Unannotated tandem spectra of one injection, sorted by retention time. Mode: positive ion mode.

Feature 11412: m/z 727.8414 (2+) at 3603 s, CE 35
* 449.7952 -> 30
* 587.9982 -> 100
* 937.5879 -> 32
* 976.4047 -> 44
* 1108.2262 -> 31
* 1428.7076 -> 9

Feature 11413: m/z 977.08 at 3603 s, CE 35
* 381.0422 -> 4
* 421.3687 -> 7
* 422.3983 -> 24
* 439.4507 -> 15
* 440.3951 -> 28
* 457.2368 -> 43
* 458.2215 -> 42
* 475.8454 -> 4
* 500.9470 -> 5
* 579.3068 -> 4
* 580.4197 -> 12
* 597.3647 -> 4
* 598.4341 -> 25
* 615.2733 -> 50
* 616.4061 -> 100
* 633.1342 -> 21
* 634.1039 -> 58
* 638.3054 -> 4
* 651.3668 -> 7
* 652.1442 -> 4
* 796.4402 -> 5
* 800.4116 -> 3
* 813.4119 -> 11
* 814.2741 -> 52

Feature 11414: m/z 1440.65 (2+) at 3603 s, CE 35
* 1033.3915 -> 6
* 1757.9130 -> 5
* 1767.2811 -> 12
* 1798.1467 -> 6
* 1863.2478 -> 4
* 1874.3236 -> 7
* 1879.2889 -> 11
* 1895.2687 -> 52
* 1927.4827 -> 13
* 1934.3806 -> 4
* 1935.3167 -> 47
* 1941.6678 -> 9
* 1943.1639 -> 22
* 1956.1530 -> 26
* 1959.0275 -> 49
* 1960.3314 -> 6
* 1961.3469 -> 33
* 1968.4049 -> 32
* 1970.7571 -> 47
* 1971.7384 -> 4
* 1973.1208 -> 7
* 1975.1083 -> 13
* 1976.2799 -> 13
* 1978.9167 -> 36
* 1981.7423 -> 7
* 1982.9940 -> 100
* 1987.7548 -> 6
* 1988.7809 -> 62
* 1990.2977 -> 22
* 1992.4867 -> 5
* 1994.2753 -> 44
* 1995.7694 -> 4
* 1996.4808 -> 4
* 1997.7410 -> 51
* 1998.6971 -> 16
* 1999.4275 -> 6

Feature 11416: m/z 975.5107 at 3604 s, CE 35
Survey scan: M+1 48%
* 273.2228 -> 87
* 421.3244 -> 41
* 457.2678 -> 16
* 464.9495 -> 54
* 488.1937 -> 18
* 501.1998 -> 31
* 588.3553 -> 7
* 597.6794 -> 26
* 615.0574 -> 79
* 615.6713 -> 4
* 632.9785 -> 100
* 633.9200 -> 18
* 738.5113 -> 50
* 813.5953 -> 19
* 814.6027 -> 86
* 819.2777 -> 11
* 837.3513 -> 24
* 869.4904 -> 10
* 933.4101 -> 5
* 960.5892 -> 94

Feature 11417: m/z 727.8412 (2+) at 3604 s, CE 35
* 254.5028 -> 5
* 396.6728 -> 9
* 402.4966 -> 25
* 423.3521 -> 15
* 459.6285 -> 7
* 597.2101 -> 7
* 622.3282 -> 9
* 623.4642 -> 18
* 629.9217 -> 16
* 635.4590 -> 21
* 673.5356 -> 6
* 687.1762 -> 54
* 696.5457 -> 57
* 698.8536 -> 100
* 710.5020 -> 85
* 837.2170 -> 85
* 860.8078 -> 33
* 907.3772 -> 56
* 970.5828 -> 13
* 1020.7266 -> 25
* 1084.4423 -> 38
* 1094.2623 -> 29
* 1117.0948 -> 10
* 1141.2705 -> 33
* 1326.0782 -> 8

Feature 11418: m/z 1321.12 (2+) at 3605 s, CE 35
* 978.1578 -> 6
* 1189.9541 -> 7
* 1699.5669 -> 8
* 1819.9319 -> 7
* 1835.8977 -> 19
* 1850.9675 -> 51
* 1872.5984 -> 100
* 1886.8544 -> 11
* 1889.3785 -> 6
* 1896.8073 -> 11
* 1900.8464 -> 8
* 1905.6549 -> 27
* 1918.8112 -> 39
* 1921.1301 -> 17
* 1929.1007 -> 39
* 1933.4475 -> 98
* 1943.7101 -> 92
* 1953.4650 -> 8
* 1955.0950 -> 6
* 1957.3972 -> 6
* 1959.5050 -> 8
* 1962.6570 -> 64
* 1967.4139 -> 12
* 1970.2560 -> 55
* 1971.1229 -> 11
* 1973.7186 -> 11
* 1975.6736 -> 7
* 1976.4036 -> 15
* 1977.3080 -> 10
* 1979.4052 -> 66
* 1980.7491 -> 16
* 1981.5095 -> 33
* 1984.8378 -> 6
* 1990.6744 -> 90
* 1996.0880 -> 14
* 1997.4612 -> 49

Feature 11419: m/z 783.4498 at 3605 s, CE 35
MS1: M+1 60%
* 695.5488 -> 100

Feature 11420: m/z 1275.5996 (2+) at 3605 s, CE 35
* 1736.1237 -> 6
* 1835.1941 -> 14
* 1887.5653 -> 4
* 1901.1067 -> 17
* 1905.4257 -> 4
* 1914.8978 -> 3
* 1924.5424 -> 3
* 1929.8134 -> 60
* 1931.1176 -> 15
* 1936.0480 -> 3
* 1939.7509 -> 7
* 1941.6674 -> 5
* 1955.1637 -> 7
* 1960.8405 -> 19
* 1962.5905 -> 4
* 1963.6378 -> 9
* 1967.6593 -> 22
* 1969.3625 -> 7
* 1974.0873 -> 16
* 1974.7308 -> 5
* 1976.3859 -> 15
* 1979.2657 -> 7
* 1986.9540 -> 96
* 1988.1017 -> 6
* 1992.2958 -> 39
* 1993.0118 -> 35
* 1994.1486 -> 16
* 1995.0048 -> 61
* 1999.1194 -> 100
* 1999.8146 -> 16

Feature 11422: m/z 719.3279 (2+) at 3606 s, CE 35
* 269.4421 -> 53
* 326.2527 -> 28
* 483.7997 -> 18
* 585.5278 -> 25
* 609.1804 -> 27
* 621.9775 -> 100
* 639.1764 -> 23
* 660.8835 -> 42
* 673.3232 -> 5
* 682.3386 -> 29
* 697.7222 -> 14
* 700.5049 -> 84
* 879.2578 -> 44
* 881.9474 -> 23
* 1123.6448 -> 17

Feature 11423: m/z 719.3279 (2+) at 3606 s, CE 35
* 275.3537 -> 31
* 481.4097 -> 8
* 505.1616 -> 4
* 529.2429 -> 13
* 624.3910 -> 6
* 635.0377 -> 3
* 666.4153 -> 10
* 671.5646 -> 6
* 691.5012 -> 7
* 693.1961 -> 10
* 694.7310 -> 10
* 700.7000 -> 44
* 752.1872 -> 6
* 769.9248 -> 21
* 789.5914 -> 100
* 802.0587 -> 38
* 836.3222 -> 3
* 932.0701 -> 21
* 934.0706 -> 11
* 934.7815 -> 12
* 941.6735 -> 35
* 948.1786 -> 10
* 1280.8517 -> 19

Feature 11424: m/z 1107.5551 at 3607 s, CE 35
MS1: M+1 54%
* 330.8152 -> 6
* 479.5770 -> 6
* 612.2880 -> 17
* 739.7921 -> 11
* 907.7452 -> 13
* 971.5826 -> 36
* 1059.1772 -> 15
* 1096.1213 -> 100

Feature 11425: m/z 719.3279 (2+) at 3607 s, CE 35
* 258.9421 -> 17
* 303.1786 -> 43
* 566.7167 -> 100
* 603.7610 -> 49
* 647.4987 -> 46
* 674.7105 -> 37
* 703.3541 -> 79
* 811.6582 -> 13
* 814.5341 -> 23
* 875.7105 -> 14
* 994.0603 -> 30
* 1302.3488 -> 13

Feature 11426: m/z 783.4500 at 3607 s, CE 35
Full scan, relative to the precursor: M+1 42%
* 467.9886 -> 8
* 477.2767 -> 32
* 492.8348 -> 16
* 519.7015 -> 12
* 626.4585 -> 68
* 739.0777 -> 8
* 745.6149 -> 100
* 747.5652 -> 38
* 762.3645 -> 79
* 766.9491 -> 35
* 771.5474 -> 4

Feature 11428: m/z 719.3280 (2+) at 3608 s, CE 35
* 278.8964 -> 29
* 306.7429 -> 16
* 308.6216 -> 20
* 437.3516 -> 24
* 440.6129 -> 20
* 527.3109 -> 63
* 544.4814 -> 17
* 562.3449 -> 22
* 568.4392 -> 61
* 632.2678 -> 55
* 665.5256 -> 33
* 691.7996 -> 76
* 701.3353 -> 85
* 702.3577 -> 100
* 703.8808 -> 23
* 804.1414 -> 11
* 814.6274 -> 53
* 833.5532 -> 45
* 852.7554 -> 49
* 910.0421 -> 48
* 931.4485 -> 98
* 940.4744 -> 55
* 967.6096 -> 20
* 1016.2249 -> 61
* 1063.7529 -> 65
* 1140.9280 -> 61

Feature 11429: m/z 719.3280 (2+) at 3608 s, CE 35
* 342.3224 -> 18
* 346.1520 -> 44
* 436.2578 -> 28
* 440.1876 -> 12
* 451.2772 -> 22
* 455.6058 -> 6
* 461.1165 -> 10
* 519.7385 -> 8
* 546.1093 -> 21
* 568.1230 -> 7
* 569.2703 -> 14
* 570.8292 -> 30
* 608.6232 -> 22
* 622.4637 -> 10
* 665.8898 -> 37
* 695.2508 -> 100
* 701.3712 -> 6
* 707.9252 -> 54
* 751.8162 -> 22
* 790.4584 -> 60
* 802.7756 -> 12
* 824.1955 -> 21
* 834.6555 -> 16
* 916.3282 -> 32
* 916.9860 -> 7
* 1184.6893 -> 14
* 1335.0194 -> 35

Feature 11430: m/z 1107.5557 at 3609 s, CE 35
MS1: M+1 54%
* 546.7622 -> 27
* 565.2942 -> 100
* 1079.7642 -> 93

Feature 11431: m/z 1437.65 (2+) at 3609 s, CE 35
* 1757.1707 -> 7
* 1807.1752 -> 11
* 1837.0599 -> 4
* 1885.8035 -> 11
* 1894.0660 -> 33
* 1928.0992 -> 4
* 1930.2961 -> 6
* 1932.9772 -> 7
* 1937.4615 -> 12
* 1942.0183 -> 3
* 1954.1956 -> 5
* 1971.4949 -> 36
* 1972.5739 -> 4
* 1973.2776 -> 21
* 1977.8334 -> 4
* 1986.4564 -> 7
* 1987.3666 -> 15
* 1988.3376 -> 92
* 1991.7516 -> 13
* 1993.9050 -> 100
* 1995.5963 -> 16
* 1997.0657 -> 24
* 1998.7834 -> 7
* 1999.7948 -> 12

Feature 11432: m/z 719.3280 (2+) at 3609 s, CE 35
* 189.6398 -> 16
* 339.9926 -> 39
* 360.3616 -> 32
* 411.1415 -> 16
* 501.6950 -> 50
* 552.4916 -> 36
* 566.6837 -> 100
* 586.9577 -> 25
* 645.8865 -> 77
* 674.2357 -> 90
* 689.7136 -> 83
* 703.4178 -> 15
* 863.4247 -> 16
* 925.2365 -> 29
* 931.4772 -> 43
* 952.3030 -> 57
* 982.8652 -> 25
* 1212.7765 -> 14

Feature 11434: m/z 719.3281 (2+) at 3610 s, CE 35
* 212.6954 -> 6
* 247.4038 -> 9
* 344.1229 -> 12
* 602.3795 -> 30
* 639.5190 -> 19
* 669.6152 -> 100
* 700.7316 -> 34
* 820.5916 -> 6
* 890.9111 -> 24
* 1239.1278 -> 79
* 1309.1342 -> 14

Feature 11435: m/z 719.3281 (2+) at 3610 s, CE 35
* 303.2885 -> 19
* 411.2610 -> 31
* 452.3463 -> 15
* 457.0598 -> 17
* 487.5327 -> 16
* 507.3782 -> 39
* 508.4541 -> 28
* 519.1368 -> 26
* 539.4532 -> 50
* 548.7582 -> 7
* 644.4831 -> 10
* 662.9164 -> 10
* 666.3752 -> 29
* 673.0609 -> 15
* 702.2892 -> 46
* 705.7543 -> 75
* 707.7065 -> 20
* 802.4949 -> 18
* 814.9516 -> 100
* 823.9890 -> 82
* 838.7183 -> 8
* 908.6321 -> 11
* 1062.2800 -> 7
* 1115.6440 -> 28
* 1135.3242 -> 16
* 1309.6782 -> 10

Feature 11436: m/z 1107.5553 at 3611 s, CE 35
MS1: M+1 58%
* 330.2509 -> 96
* 482.5998 -> 100

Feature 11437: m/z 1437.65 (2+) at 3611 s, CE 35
* 1849.8528 -> 10
* 1878.4623 -> 3
* 1940.7889 -> 5
* 1942.1903 -> 4
* 1950.0199 -> 14
* 1955.4188 -> 6
* 1957.6711 -> 15
* 1961.3953 -> 4
* 1962.7631 -> 10
* 1971.1871 -> 35
* 1975.2252 -> 26
* 1976.7096 -> 6
* 1981.4968 -> 4
* 1984.6476 -> 3
* 1988.0496 -> 3
* 1990.3870 -> 4
* 1992.0096 -> 24
* 1996.3611 -> 5
* 1999.8226 -> 100

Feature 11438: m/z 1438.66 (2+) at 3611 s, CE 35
* 1508.4039 -> 8
* 1796.2396 -> 10
* 1826.8865 -> 10
* 1852.3469 -> 4
* 1873.3591 -> 4
* 1895.2726 -> 5
* 1907.2924 -> 5
* 1915.1041 -> 4
* 1916.3353 -> 24
* 1929.3837 -> 4
* 1937.1395 -> 19
* 1944.5608 -> 5
* 1952.7528 -> 15
* 1953.9894 -> 13
* 1957.9249 -> 5
* 1962.9755 -> 4
* 1964.2255 -> 12
* 1968.9832 -> 8
* 1970.7670 -> 3
* 1972.8401 -> 6
* 1973.6854 -> 12
* 1976.0154 -> 8
* 1979.9406 -> 17
* 1981.6677 -> 100
* 1982.7115 -> 3
* 1988.6896 -> 4
* 1990.0929 -> 14
* 1995.5403 -> 11
* 1998.2169 -> 4
* 1998.8768 -> 32

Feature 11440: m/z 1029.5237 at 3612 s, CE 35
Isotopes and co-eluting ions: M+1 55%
* 395.2249 -> 39
* 549.6805 -> 16
* 589.3137 -> 81
* 705.5726 -> 100
* 871.3950 -> 47

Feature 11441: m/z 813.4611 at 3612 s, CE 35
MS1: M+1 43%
* 351.1215 -> 6
* 379.3554 -> 4
* 381.4134 -> 5
* 399.0298 -> 4
* 420.4550 -> 7
* 421.5076 -> 15
* 437.4120 -> 6
* 438.8354 -> 19
* 439.5080 -> 60
* 455.1760 -> 5
* 456.2401 -> 13
* 457.3565 -> 53
* 579.3631 -> 4
* 595.2076 -> 4
* 596.4877 -> 22
* 597.3936 -> 40
* 613.5078 -> 8
* 614.5892 -> 38
* 615.2795 -> 100
* 615.8950 -> 3
* 632.1737 -> 13
* 633.1458 -> 20
* 651.1080 -> 5
* 792.8002 -> 4

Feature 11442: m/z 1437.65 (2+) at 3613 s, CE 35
* 1877.4467 -> 7
* 1898.1912 -> 6
* 1922.8314 -> 3
* 1928.5261 -> 12
* 1945.9996 -> 4
* 1951.0129 -> 4
* 1963.9359 -> 4
* 1978.5712 -> 4
* 1979.8763 -> 13
* 1981.4594 -> 5
* 1985.0961 -> 34
* 1990.6185 -> 12
* 1992.0374 -> 100
* 1993.5011 -> 14
* 1999.6754 -> 4

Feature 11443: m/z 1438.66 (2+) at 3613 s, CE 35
* 1289.1031 -> 4
* 1823.5863 -> 10
* 1838.4860 -> 4
* 1904.1506 -> 8
* 1909.8009 -> 8
* 1910.8278 -> 12
* 1911.8883 -> 11
* 1918.1218 -> 100
* 1921.4948 -> 35
* 1922.6956 -> 4
* 1924.9969 -> 5
* 1936.9308 -> 5
* 1940.0948 -> 11
* 1943.1946 -> 4
* 1950.8202 -> 6
* 1959.2092 -> 20
* 1963.1737 -> 22
* 1965.4871 -> 31
* 1973.4935 -> 8
* 1974.4651 -> 4
* 1975.7698 -> 6
* 1981.6866 -> 73
* 1983.5197 -> 6
* 1990.6771 -> 14
* 1992.9299 -> 21
* 1995.0441 -> 10
* 1997.4945 -> 5
* 1998.1892 -> 31

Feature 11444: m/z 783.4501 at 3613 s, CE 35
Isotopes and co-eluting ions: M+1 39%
* 287.3440 -> 15
* 356.0891 -> 5
* 457.4911 -> 16
* 505.4705 -> 16
* 527.1439 -> 9
* 589.0574 -> 22
* 649.7613 -> 12
* 698.2332 -> 4
* 699.6884 -> 100
* 709.6006 -> 13
* 719.5090 -> 9
* 737.3262 -> 4

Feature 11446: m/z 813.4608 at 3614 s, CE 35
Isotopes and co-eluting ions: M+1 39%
* 381.3696 -> 6
* 403.4787 -> 4
* 420.4890 -> 4
* 421.4291 -> 14
* 437.3633 -> 12
* 438.3660 -> 36
* 439.2972 -> 52
* 455.1061 -> 8
* 456.3538 -> 22
* 457.3641 -> 86
* 579.4240 -> 8
* 596.2900 -> 30
* 597.4464 -> 36
* 614.3406 -> 39
* 615.2774 -> 100
* 632.0120 -> 8
* 633.0637 -> 15
* 651.2999 -> 7

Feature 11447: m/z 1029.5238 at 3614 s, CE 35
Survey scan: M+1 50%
* 375.2813 -> 6
* 705.4916 -> 100
* 892.6730 -> 57
* 921.6228 -> 17
* 978.4719 -> 5
* 986.6655 -> 7

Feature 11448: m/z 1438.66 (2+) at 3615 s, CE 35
* 1863.3357 -> 4
* 1925.3483 -> 8
* 1937.0906 -> 6
* 1946.1526 -> 4
* 1950.9382 -> 9
* 1953.2424 -> 40
* 1954.5563 -> 6
* 1962.4042 -> 7
* 1964.9135 -> 4
* 1967.1156 -> 4
* 1969.9418 -> 24
* 1971.3041 -> 11
* 1976.6783 -> 40
* 1978.5419 -> 100
* 1980.5092 -> 7
* 1983.0665 -> 6
* 1983.7775 -> 6
* 1985.4460 -> 6
* 1987.6810 -> 7
* 1991.1248 -> 7
* 1992.1337 -> 14
* 1993.8173 -> 17
* 1995.8669 -> 7
* 1998.3141 -> 4

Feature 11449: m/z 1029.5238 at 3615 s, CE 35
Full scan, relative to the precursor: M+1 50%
* 601.6710 -> 19
* 602.5260 -> 10
* 615.2051 -> 19
* 706.5622 -> 56
* 715.2486 -> 50
* 867.5717 -> 100
* 948.6117 -> 60
* 976.4806 -> 17

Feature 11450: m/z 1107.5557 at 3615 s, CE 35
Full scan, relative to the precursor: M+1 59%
* 638.3685 -> 8
* 689.2932 -> 9
* 796.5204 -> 19
* 927.5170 -> 95
* 953.6919 -> 38
* 967.5117 -> 53
* 982.7456 -> 79
* 995.6294 -> 9
* 1077.2271 -> 100

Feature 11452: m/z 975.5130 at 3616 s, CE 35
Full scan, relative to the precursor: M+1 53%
* 320.9946 -> 14
* 331.3253 -> 11
* 351.3394 -> 4
* 421.3849 -> 20
* 439.2043 -> 16
* 457.3198 -> 60
* 475.0558 -> 5
* 482.5585 -> 12
* 552.0798 -> 8
* 570.4344 -> 10
* 614.6501 -> 31
* 615.6774 -> 100
* 616.5230 -> 11
* 632.5185 -> 23
* 633.2597 -> 5
* 650.7200 -> 16
* 812.9940 -> 50
* 823.3917 -> 3
* 863.0485 -> 5
* 910.8369 -> 21
* 912.6379 -> 6
* 920.0903 -> 13
* 925.6426 -> 14
* 939.0158 -> 27

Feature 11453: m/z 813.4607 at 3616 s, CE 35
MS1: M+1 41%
* 381.4392 -> 8
* 420.7386 -> 6
* 421.5034 -> 19
* 437.2473 -> 16
* 438.3721 -> 18
* 439.4192 -> 69
* 455.4818 -> 3
* 457.4478 -> 82
* 578.9986 -> 9
* 579.8196 -> 4
* 596.6275 -> 25
* 597.4718 -> 36
* 613.3931 -> 6
* 614.4966 -> 30
* 615.3380 -> 100
* 632.1006 -> 8
* 633.0892 -> 21
* 748.3361 -> 5

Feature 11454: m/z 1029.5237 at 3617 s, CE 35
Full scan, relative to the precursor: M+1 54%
* 471.3513 -> 15
* 480.5488 -> 8
* 705.5046 -> 7
* 972.0181 -> 100

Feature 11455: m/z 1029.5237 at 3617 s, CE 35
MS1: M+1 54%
* 278.3031 -> 12
* 571.6274 -> 9
* 641.2010 -> 17
* 811.4685 -> 20
* 855.0236 -> 20
* 868.2271 -> 30
* 948.5985 -> 100
* 1002.8815 -> 41

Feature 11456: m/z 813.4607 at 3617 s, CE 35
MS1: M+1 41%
* 329.3857 -> 4
* 351.2846 -> 4
* 370.4382 -> 4
* 381.4277 -> 4
* 403.4822 -> 3
* 421.3970 -> 32
* 422.4581 -> 12
* 439.3713 -> 63
* 440.2753 -> 22
* 456.6557 -> 7
* 457.3345 -> 72
* 458.4208 -> 24
* 579.4250 -> 12
* 580.5187 -> 3
* 597.2668 -> 36
* 598.3339 -> 23
* 615.2847 -> 100
* 616.3812 -> 28
* 631.1467 -> 5
* 633.0928 -> 18
* 634.2255 -> 11

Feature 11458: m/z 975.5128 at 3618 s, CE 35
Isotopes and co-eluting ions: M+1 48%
* 421.1382 -> 4
* 439.3044 -> 25
* 455.6958 -> 22
* 456.5281 -> 6
* 457.4561 -> 17
* 579.3590 -> 5
* 597.3749 -> 16
* 615.5828 -> 100
* 616.4230 -> 4
* 632.2213 -> 4
* 633.0159 -> 11
* 650.5498 -> 11
* 672.4885 -> 16
* 812.3795 -> 25
* 827.3726 -> 11
* 939.4257 -> 4

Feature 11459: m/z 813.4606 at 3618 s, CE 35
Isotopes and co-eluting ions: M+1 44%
* 217.8424 -> 27
* 238.8619 -> 6
* 260.2548 -> 15
* 330.2517 -> 24
* 349.4291 -> 8
* 421.4033 -> 13
* 422.2357 -> 10
* 439.2538 -> 56
* 440.3286 -> 19
* 457.4565 -> 100
* 458.4308 -> 42
* 534.7736 -> 19
* 579.5819 -> 20
* 580.4043 -> 23
* 597.4007 -> 37
* 598.3527 -> 32
* 614.9498 -> 49
* 615.7504 -> 76
* 616.4534 -> 22
* 633.3738 -> 61
* 634.1856 -> 24
* 650.7476 -> 13
* 652.2286 -> 11
* 704.1340 -> 3
* 716.3848 -> 6
* 730.9429 -> 19
* 775.0898 -> 8
* 796.6701 -> 27
* 800.9527 -> 10

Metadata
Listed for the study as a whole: food metagenome, blank sample
Mass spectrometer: LTQ-FT (Thermo Fisher Scientific)
Sample: food: Pork hum; organism: food metagenome
Title: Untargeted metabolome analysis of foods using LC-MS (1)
